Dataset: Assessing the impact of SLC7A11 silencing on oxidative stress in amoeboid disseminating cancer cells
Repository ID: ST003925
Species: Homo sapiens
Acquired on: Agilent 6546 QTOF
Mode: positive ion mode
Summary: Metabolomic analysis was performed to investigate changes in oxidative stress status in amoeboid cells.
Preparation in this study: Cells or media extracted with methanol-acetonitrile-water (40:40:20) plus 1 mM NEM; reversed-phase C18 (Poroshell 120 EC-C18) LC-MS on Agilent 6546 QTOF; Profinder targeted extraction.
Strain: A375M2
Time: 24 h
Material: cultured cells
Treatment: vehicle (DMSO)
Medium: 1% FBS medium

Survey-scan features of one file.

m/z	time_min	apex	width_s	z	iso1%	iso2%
477.205	19.44	5.3e3	5	-	-	-
455.156	19.46	1.1e4	5	-	-	-
564.333	19.46	1.0e4	12	1	45	-
809.579	19.46	5.8e3	37	-	-	-
601.346	19.46	5.3e3	20	-	-	-
189.126	19.48	1.0e4	8	-	-	-
766.535	19.48	5.8e3	13	-	-	-
649.318	19.48	5.6e3	6	-	-	-
249.183	19.49	2.1e4	6	1	22	-
352.243	19.51	2.0e4	6	1	20	-
493.237	19.51	1.8e4	7	1	34	-
562.318	19.51	5.6e3	5	-	-	-
653.351	19.53	9.2e3	6	1	38	-
697.313	19.53	5.1e3	6	-	-	-
675.334	19.54	1.2e4	7	1	48	-
457.272	19.54	5.1e3	6	-	-	-
419.179	19.56	9.8e3	6	1	34	-
318.238	19.56	5.7e3	13	-	-	-
235.131	19.58	2.2e4	8	1	21	-
577.199	19.58	7.8e3	5	-	-	-
598.293	19.58	6.1e3	4	-	-	-
556.271	19.58	6.0e3	5	-	-	-
294.204	19.59	2.7e4	7	1	21	-
315.134	19.59	2.4e4	7	1	19	-
203.105	19.59	2.1e4	8	1	17	-
277.177	19.59	2.0e4	8	1	20	-
813.560	19.59	9.5e3	9	1	61	-
471.289	19.59	9.5e3	9	-	-	-
575.329	19.59	8.5e3	7	1	52	30
367.149	19.59	7.1e3	19	-	-	-
595.236	19.59	6.9e3	6	-	-	-
780.563	19.59	5.7e3	18	-	-	-
830.558	19.59	5.4e3	38	1	54	-
340.391	19.61	3.2e4	6	1	28	-
435.196	19.61	1.3e4	6	1	30	-
179.105	19.61	1.1e4	8	-	-	-
367.164	19.61	6.7e3	11	-	-	-
322.235	19.61	6.5e3	9	-	-	-
175.110	19.61	5.4e3	7	-	-	-
845.515	19.63	5.5e3	5	-	-	-
784.589	19.63	5.3e3	34	-	-	-
607.238	19.64	2.9e4	6	1	34	-
476.272	19.64	9.1e3	9	1	32	-
773.357	19.64	5.7e3	6	1	62	-
650.430	19.66	6.2e3	6	-	-	-
759.571	19.66	6.1e3	11	-	-	-
570.311	19.66	5.5e3	14	-	-	-
345.182	19.66	5.1e3	12	-	-	-
460.411	19.68	8.8e3	6	-	-	-
454.289	19.68	8.8e3	8	1	30	-
801.490	19.68	8.1e3	6	-	-	-
352.350	19.68	6.2e3	13	-	-	-
381.143	19.69	1.7e4	7	1	30	-
568.452	19.69	1.7e4	4	1	45	-
365.112	19.69	9.7e3	6	-	-	-
939.588	19.69	7.3e3	25	-	-	-
451.227	19.71	9.4e3	16	1	42	-
897.610	19.71	6.4e3	11	1	40	-
558.268	19.71	6.2e3	5	-	-	-
723.294	19.73	1.0e4	6	1	41	-
757.464	19.73	9.0e3	7	1	54	-
701.311	19.74	2.0e4	6	1	47	-
679.330	19.74	1.7e4	7	1	49	-
752.512	19.74	7.3e3	8	1	49	-
879.543	19.74	5.5e3	9	-	-	-
479.258	19.76	1.9e4	6	1	41	-
437.190	19.76	1.6e4	6	1	22	-
518.318	19.76	1.5e4	15	-	-	-
458.282	19.76	9.6e3	6	1	37	-
530.420	19.76	8.6e3	4	-	-	-
497.211	19.78	2.1e4	6	1	34	-
399.234	19.78	1.6e4	6	1	31	-
416.261	19.78	1.3e4	6	1	27	-
262.141	19.78	5.6e3	7	-	-	-
768.544	19.78	5.5e3	36	1	54	-
496.336	19.79	1.6e4	15	-	-	-
713.439	19.79	1.3e4	6	-	-	-
565.294	19.79	8.2e3	7	-	-	-
708.484	19.79	5.4e3	6	-	-	-
480.304	19.79	5.2e3	9	-	-	-
395.203	19.81	3.0e4	6	1	26	-
1019.602	19.81	2.2e4	6	1	71	23
526.272	19.81	1.8e4	6	1	29	-
512.282	19.81	1.2e4	6	-	-	-
467.224	19.81	1.1e4	6	-	-	-
225.110	19.81	1.0e4	6	-	-	-
955.422	19.81	8.5e3	4	-	-	-
530.320	19.81	7.3e3	9	1	42	-
552.301	19.83	8.7e3	9	1	35	-
425.334	19.83	5.2e3	5	-	-	-
669.413	19.84	2.0e4	6	-	-	-
293.172	19.84	1.4e4	6	-	-	-
519.409	19.84	1.2e4	5	-	-	-
480.400	19.84	6.9e3	5	-	-	-
664.457	19.84	6.7e3	6	1	60	-
593.289	19.88	1.5e4	6	1	39	-
565.228	19.88	1.3e4	9	1	43	-
475.227	19.89	3.0e4	7	1	27	-
625.388	19.89	2.1e4	6	1	43	-
620.434	19.89	7.5e3	5	1	58	-
529.425	19.91	1.5e4	4	1	36	-
445.253	19.91	1.3e4	6	1	31	-
746.366	19.91	5.4e3	5	-	-	-
